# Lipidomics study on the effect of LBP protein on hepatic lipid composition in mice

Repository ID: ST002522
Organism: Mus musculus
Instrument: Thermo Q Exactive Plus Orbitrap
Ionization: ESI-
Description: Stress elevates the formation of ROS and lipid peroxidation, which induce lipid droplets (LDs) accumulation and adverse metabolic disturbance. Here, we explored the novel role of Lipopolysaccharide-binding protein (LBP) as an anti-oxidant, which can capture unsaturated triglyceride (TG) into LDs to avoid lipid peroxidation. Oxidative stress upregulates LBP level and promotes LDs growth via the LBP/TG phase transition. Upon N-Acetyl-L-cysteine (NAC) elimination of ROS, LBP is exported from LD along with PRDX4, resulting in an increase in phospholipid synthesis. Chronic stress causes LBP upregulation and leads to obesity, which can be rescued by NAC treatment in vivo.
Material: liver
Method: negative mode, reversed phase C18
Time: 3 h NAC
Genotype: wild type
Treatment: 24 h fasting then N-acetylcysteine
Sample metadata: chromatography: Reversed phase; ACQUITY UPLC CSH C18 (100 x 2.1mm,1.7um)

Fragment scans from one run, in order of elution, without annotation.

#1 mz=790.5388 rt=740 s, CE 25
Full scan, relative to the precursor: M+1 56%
strong (>30%): 327.2327 790.5336 283.2695
medium (5-30%): 144.9910 480.3104 283.2364 255.2331 301.2214 145.0862 744.5175 145.0498 730.5691
weak (<5%): 229.1962 772.4880 704.1174

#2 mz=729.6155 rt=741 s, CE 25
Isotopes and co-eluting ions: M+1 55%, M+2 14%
strong (>30%): 84.0080 644.5999
medium (5-30%): 83.0239 301.2173 388.3587

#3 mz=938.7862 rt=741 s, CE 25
strong (>30%): 236.1051 293.1761 221.1542
medium (5-30%): 301.2399 128.9582 878.6602 220.1472 112.9846
weak (<5%): 623.8804 641.4784 719.0566 553.1093 283.9937 205.1031

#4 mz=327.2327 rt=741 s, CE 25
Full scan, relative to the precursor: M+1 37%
strong (>30%): 327.2295 301.2177 283.2440
medium (5-30%): 168.0438 152.9762 324.8767 281.2977

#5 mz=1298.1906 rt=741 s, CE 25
strong (>30%): 1298.1924
medium (5-30%): 670.5980 301.2156
weak (<5%): 1280.1736 322.3718 436.1570 162.9659

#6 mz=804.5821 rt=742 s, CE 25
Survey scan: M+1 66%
strong (>30%): 115.9197 158.9747
medium (5-30%): 281.2485 744.5519 100.9326 255.2328

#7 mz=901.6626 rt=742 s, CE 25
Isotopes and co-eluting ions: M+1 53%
strong (>30%): 112.9846
medium (5-30%): 773.6539 301.2092

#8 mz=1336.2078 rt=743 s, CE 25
strong (>30%): 644.5989 301.2134
medium (5-30%): 635.9649 396.4412 138.9747 144.8928 617.7291 102.1180

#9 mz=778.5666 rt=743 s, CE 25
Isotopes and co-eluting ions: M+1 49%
strong (>30%): 115.9197 158.9747
medium (5-30%): 255.2335 303.2321 718.5342 100.9325 331.2658 778.5718
weak (<5%): 301.2325

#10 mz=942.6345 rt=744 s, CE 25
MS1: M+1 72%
strong (>30%): 115.9197 158.9747
medium (5-30%): 301.2148 112.9847 100.9326 656.4349 590.4772 103.1057 84.0210

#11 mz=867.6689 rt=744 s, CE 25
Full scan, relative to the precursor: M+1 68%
strong (>30%): 620.6002 782.6406 178.2203 206.1893 335.0349 441.9043 95.0863 788.4913 79.0205 220.8642 161.1948

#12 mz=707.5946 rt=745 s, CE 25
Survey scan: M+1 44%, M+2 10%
strong (>30%): 112.9844 87.0077
medium (5-30%): 301.2274 569.4173 707.5900 114.0682 287.7669

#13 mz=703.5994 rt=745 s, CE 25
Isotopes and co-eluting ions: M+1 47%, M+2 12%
strong (>30%): 84.0080 618.5835 301.2269
medium (5-30%): 83.0242 132.1779 191.8848 245.7703 370.0469 207.8484

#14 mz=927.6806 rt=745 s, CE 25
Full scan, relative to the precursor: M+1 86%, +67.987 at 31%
strong (>30%): 112.9846
medium (5-30%): 799.6661 301.2408 301.1992

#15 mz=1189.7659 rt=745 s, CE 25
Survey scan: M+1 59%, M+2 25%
strong (>30%): 152.9951 1189.7684
medium (5-30%): 279.2332 433.2355 78.9577 435.2526 699.4922 301.2300 415.2263 283.2645 281.2489 697.4810 171.0055 419.2517 381.7213
weak (<5%): 141.1529 98.0642

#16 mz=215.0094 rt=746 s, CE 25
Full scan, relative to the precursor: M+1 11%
strong (>30%): 215.0093
weak (<5%): 215.0586 215.1281 215.0480

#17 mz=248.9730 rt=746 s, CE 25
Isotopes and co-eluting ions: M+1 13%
strong (>30%): 248.9728
weak (<5%): 112.9847

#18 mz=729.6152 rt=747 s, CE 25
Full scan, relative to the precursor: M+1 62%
strong (>30%): 84.0079 644.6000
medium (5-30%): 83.0240 301.2338 388.3595
weak (<5%): 354.3402 403.8460

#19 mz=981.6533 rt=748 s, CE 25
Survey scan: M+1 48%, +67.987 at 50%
strong (>30%): 112.9846
medium (5-30%): 785.6537 180.9727

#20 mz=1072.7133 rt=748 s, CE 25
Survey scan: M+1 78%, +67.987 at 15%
strong (>30%): 112.9845 958.7214
medium (5-30%): 383.3823 110.9422 786.4814 79.9301

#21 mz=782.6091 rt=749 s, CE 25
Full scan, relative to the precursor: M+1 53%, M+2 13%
strong (>30%): 333.2800 620.5990 305.2487
medium (5-30%): 101.0233 89.0232 119.0339 113.0233 364.3583 466.3295 229.1401
weak (<5%): 179.0551 476.3560 339.3252 301.2190 599.1011

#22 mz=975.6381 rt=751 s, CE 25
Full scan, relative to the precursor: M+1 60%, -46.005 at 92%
strong (>30%): 174.9555
medium (5-30%): 146.9604 301.2242 118.9655

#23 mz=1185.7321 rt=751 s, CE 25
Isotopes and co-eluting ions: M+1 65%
strong (>30%): 152.9951 279.2328 1185.7413 433.2367 695.4677
medium (5-30%): 415.2245 78.9580 301.2179 508.8347 171.0055 915.7470 429.8745 795.9064 309.8109 197.9116

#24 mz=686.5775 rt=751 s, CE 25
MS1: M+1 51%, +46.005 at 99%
strong (>30%): 310.3115
medium (5-30%): 640.5710 254.2492 156.1458 265.2555 132.1618 231.2872 305.2164 115.8410

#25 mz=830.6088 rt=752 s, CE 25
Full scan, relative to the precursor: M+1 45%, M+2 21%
strong (>30%): 327.2327 830.6074 283.2400 520.3773
medium (5-30%): 279.2329 770.5704 502.3665 229.1957

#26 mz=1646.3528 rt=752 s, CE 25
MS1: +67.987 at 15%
strong (>30%): 785.6544 786.6575
medium (5-30%): 168.0422
weak (<5%): 78.9578

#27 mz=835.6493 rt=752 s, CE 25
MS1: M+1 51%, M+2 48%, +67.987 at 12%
strong (>30%): 785.6544
medium (5-30%): 168.0426 775.6625

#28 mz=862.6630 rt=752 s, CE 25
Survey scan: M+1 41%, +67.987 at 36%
strong (>30%): 785.6530 862.6638 802.6761
medium (5-30%): 230.0042 168.0426 301.2245 303.2327 149.1969

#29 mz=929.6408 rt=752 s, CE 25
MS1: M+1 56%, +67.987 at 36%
strong (>30%): 785.6547
medium (5-30%): 128.9586 129.0184

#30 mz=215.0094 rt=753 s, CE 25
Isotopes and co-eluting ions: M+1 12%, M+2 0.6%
strong (>30%): 215.0094
weak (<5%): 215.1275 215.0581 215.0484 214.9605

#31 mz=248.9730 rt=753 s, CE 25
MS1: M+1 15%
strong (>30%): 248.9730
weak (<5%): 249.0356 249.1493 249.0215

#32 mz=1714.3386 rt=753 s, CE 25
strong (>30%): 112.9846 785.6548
weak (<5%): 301.2247

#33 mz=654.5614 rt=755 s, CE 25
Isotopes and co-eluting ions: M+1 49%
strong (>30%): 301.2108 272.7360
medium (5-30%): 244.7395 168.0642 151.8253

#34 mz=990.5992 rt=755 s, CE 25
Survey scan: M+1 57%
strong (>30%): 267.9679 301.2349 646.3388 112.9845
medium (5-30%): 145.9406 884.5694 930.5651 78.9579 600.3556 110.9454 233.0269 153.9768 428.5010 287.8760 77.9137

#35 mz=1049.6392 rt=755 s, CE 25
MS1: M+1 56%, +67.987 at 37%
strong (>30%): 112.9846
medium (5-30%): 180.9729 248.9613
weak (<5%): 785.6641

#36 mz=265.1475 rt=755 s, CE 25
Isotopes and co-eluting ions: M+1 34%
strong (>30%): 265.1478
medium (5-30%): 96.9590
weak (<5%): 231.2869 140.0687 128.1648 172.9099 145.1914

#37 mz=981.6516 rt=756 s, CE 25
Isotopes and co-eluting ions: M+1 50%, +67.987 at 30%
strong (>30%): 112.9846
medium (5-30%): 785.6548 180.9722

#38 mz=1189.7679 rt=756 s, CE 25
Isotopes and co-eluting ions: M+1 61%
strong (>30%): 152.9949 1189.7592
medium (5-30%): 78.9578 279.2322 433.2353 301.2403 283.2647 699.4959 415.2234 281.2478 301.1988 435.2521 419.2554 697.4843 110.9416 377.9029 110.9287 252.2970

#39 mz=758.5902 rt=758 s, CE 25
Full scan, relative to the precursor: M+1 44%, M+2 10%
strong (>30%): 112.9847 283.2643
medium (5-30%): 284.2676 301.2292
weak (<5%): 77.8989

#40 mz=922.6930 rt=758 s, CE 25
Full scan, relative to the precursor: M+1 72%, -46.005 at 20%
strong (>30%): 303.2329 862.6702
medium (5-30%): 112.9847 576.4402 301.2145 558.4336
weak (<5%): 259.2429

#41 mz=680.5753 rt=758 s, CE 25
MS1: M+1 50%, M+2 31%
strong (>30%): 84.0077 595.5861 229.1370 519.8253 173.1079 219.0663 409.9626
medium (5-30%): 469.6835 197.2231 245.2871

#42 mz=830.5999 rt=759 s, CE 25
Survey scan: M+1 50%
strong (>30%): 279.2327 770.5706 327.2326
medium (5-30%): 283.2697 830.6094 520.3792 283.2365 502.3659 281.2482
weak (<5%): 508.3386 762.5093

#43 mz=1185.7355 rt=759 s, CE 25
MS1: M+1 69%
strong (>30%): 152.9950 279.2325 1185.7430 433.2367 112.9846 415.2267
medium (5-30%): 695.4610 78.9580 248.9610 301.2086 180.9724 144.9034

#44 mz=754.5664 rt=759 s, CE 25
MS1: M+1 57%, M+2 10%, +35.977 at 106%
strong (>30%): 115.9196 158.9746
medium (5-30%): 301.2156 89.0233 100.9325 279.2336
weak (<5%): 120.0652 466.4341 282.8930

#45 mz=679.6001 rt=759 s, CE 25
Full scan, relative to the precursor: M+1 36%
strong (>30%): 84.0079 594.5826 633.6019 301.2106
medium (5-30%): 355.7987 307.7309

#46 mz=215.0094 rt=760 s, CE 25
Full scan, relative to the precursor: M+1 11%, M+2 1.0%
strong (>30%): 215.0092
weak (<5%): 215.1282 214.9601 215.0479 215.0578

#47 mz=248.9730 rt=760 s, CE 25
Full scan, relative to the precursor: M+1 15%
strong (>30%): 248.9729
weak (<5%): 112.9846

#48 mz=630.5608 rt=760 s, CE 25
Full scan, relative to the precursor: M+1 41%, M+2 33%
strong (>30%): 301.2023 301.2422 168.0461 387.0315 96.0931

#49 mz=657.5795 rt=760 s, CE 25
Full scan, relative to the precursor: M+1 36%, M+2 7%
strong (>30%): 301.2033 301.2390 125.8419 237.9010 632.4390

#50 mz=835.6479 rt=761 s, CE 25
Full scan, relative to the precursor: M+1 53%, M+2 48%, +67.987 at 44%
strong (>30%): 785.6544
medium (5-30%): 283.2650 284.2685 168.0431 775.6544 767.5408 748.5024 152.9951
weak (<5%): 419.2577 78.9581 304.2374 420.2624

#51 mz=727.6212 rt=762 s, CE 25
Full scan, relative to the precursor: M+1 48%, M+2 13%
strong (>30%): 301.2089 78.9174 93.8412 87.6509 372.4974 114.6631 95.0426 164.5425 111.2981

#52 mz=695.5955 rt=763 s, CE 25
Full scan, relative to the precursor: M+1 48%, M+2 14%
strong (>30%): 649.6275 301.2283
medium (5-30%): 647.6149 391.3614 194.8998 354.2096 531.4627 246.1679 207.0596

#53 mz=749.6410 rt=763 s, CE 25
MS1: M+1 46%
strong (>30%): 84.0079 664.6262 112.9847
medium (5-30%): 301.2378 83.0241 301.1983 689.5534 408.3845 420.3844 232.8559 306.9553 142.1091 231.8013

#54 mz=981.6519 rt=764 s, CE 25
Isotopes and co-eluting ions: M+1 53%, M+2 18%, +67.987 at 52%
strong (>30%): 112.9846
medium (5-30%): 785.6511 180.9725

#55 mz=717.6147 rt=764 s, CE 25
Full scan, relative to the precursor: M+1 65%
strong (>30%): 84.0080 632.6006
medium (5-30%): 83.0238 301.2410 301.2014 249.2229 76.0604 319.9268 582.5395 647.5598 115.1405

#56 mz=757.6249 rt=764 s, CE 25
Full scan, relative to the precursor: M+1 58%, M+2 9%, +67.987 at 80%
strong (>30%): 757.6215
medium (5-30%): 140.0109 309.2793 310.2825
weak (<5%): 255.2333 78.9580 337.3111 301.1664 303.1630 256.2365 338.3138 283.2634 301.2023 301.2391 123.0113 302.1690 207.1677 142.8763

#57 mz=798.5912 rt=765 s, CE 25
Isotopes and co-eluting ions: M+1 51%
strong (>30%): 115.9197 158.9746
medium (5-30%): 100.9327 301.2089
weak (<5%): 279.2334 168.0423

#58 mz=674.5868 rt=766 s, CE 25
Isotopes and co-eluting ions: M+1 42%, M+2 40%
strong (>30%): 674.5910 301.2179 638.6082
medium (5-30%): 517.2896 171.9785

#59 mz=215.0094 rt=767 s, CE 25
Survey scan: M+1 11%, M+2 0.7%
strong (>30%): 215.0092
weak (<5%): 214.9596 215.1275

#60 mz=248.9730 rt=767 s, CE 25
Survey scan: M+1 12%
strong (>30%): 248.9729
weak (<5%): 112.9846

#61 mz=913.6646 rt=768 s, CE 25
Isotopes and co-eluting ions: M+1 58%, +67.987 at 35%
strong (>30%): 112.9846
medium (5-30%): 785.6531 301.2098

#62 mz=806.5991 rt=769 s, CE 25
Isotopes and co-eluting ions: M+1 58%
strong (>30%): 303.2329 115.9196 806.6100
medium (5-30%): 158.9746 520.3773 255.2324 746.5687 283.2627 301.2354 331.2647 502.3696 281.2467
weak (<5%): 259.2435 282.2510

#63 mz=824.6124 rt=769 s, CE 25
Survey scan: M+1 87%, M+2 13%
strong (>30%): 115.9197 158.9746 309.2794 756.5884
medium (5-30%): 281.2479 305.2485 100.9321 303.2342 784.3477 651.0767 255.2319 317.2331 442.2772 111.0580
weak (<5%): 333.2814 160.0186 184.9355

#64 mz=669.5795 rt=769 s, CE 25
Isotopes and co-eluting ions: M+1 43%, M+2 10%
strong (>30%): 301.2253 669.5811 464.4619 168.0017 121.9921 335.9978 355.1560
medium (5-30%): 403.8552

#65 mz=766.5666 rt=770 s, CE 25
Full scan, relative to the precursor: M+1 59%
strong (>30%): 115.9197 303.2330 158.9746 283.2641
medium (5-30%): 100.9326 480.3097 259.2432

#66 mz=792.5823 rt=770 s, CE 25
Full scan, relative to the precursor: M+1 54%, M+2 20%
strong (>30%): 115.9197 158.9746
medium (5-30%): 100.9324 329.2474 301.2244 283.2638 126.9042 255.2333
weak (<5%): 279.2316 205.2623 85.9533

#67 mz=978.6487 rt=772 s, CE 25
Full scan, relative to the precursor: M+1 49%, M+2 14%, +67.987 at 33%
strong (>30%): 112.9846
medium (5-30%): 180.9724 301.2210

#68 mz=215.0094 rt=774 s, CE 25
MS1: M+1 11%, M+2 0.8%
strong (>30%): 215.0092
weak (<5%): 215.1276 215.0587 214.9608 215.0480

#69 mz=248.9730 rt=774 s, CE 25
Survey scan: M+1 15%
strong (>30%): 248.9729
weak (<5%): 112.9845

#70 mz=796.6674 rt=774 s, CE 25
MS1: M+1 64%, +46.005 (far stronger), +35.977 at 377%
strong (>30%): 634.6149 796.6674 101.0233
medium (5-30%): 89.0233 119.0340 113.0234 378.3738 179.0556 353.3429 143.0340 161.0444

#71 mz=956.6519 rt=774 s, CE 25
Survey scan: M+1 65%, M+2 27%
strong (>30%): 115.9196 158.9747
medium (5-30%): 112.9847 100.9328
weak (<5%): 301.2277

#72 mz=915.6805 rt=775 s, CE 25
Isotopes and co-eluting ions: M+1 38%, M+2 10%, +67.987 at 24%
strong (>30%): 112.9846
medium (5-30%): 787.6707 855.6672 281.2483

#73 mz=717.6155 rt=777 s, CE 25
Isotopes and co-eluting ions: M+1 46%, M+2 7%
strong (>30%): 84.0079 632.6008
medium (5-30%): 301.2081 301.2482 627.5219 681.6160 407.3731 83.0241 378.3727 374.8681 110.9356 75.0685 202.8985

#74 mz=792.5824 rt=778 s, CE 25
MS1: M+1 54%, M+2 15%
strong (>30%): 115.9197 158.9745
medium (5-30%): 100.9326 283.2639 329.2457
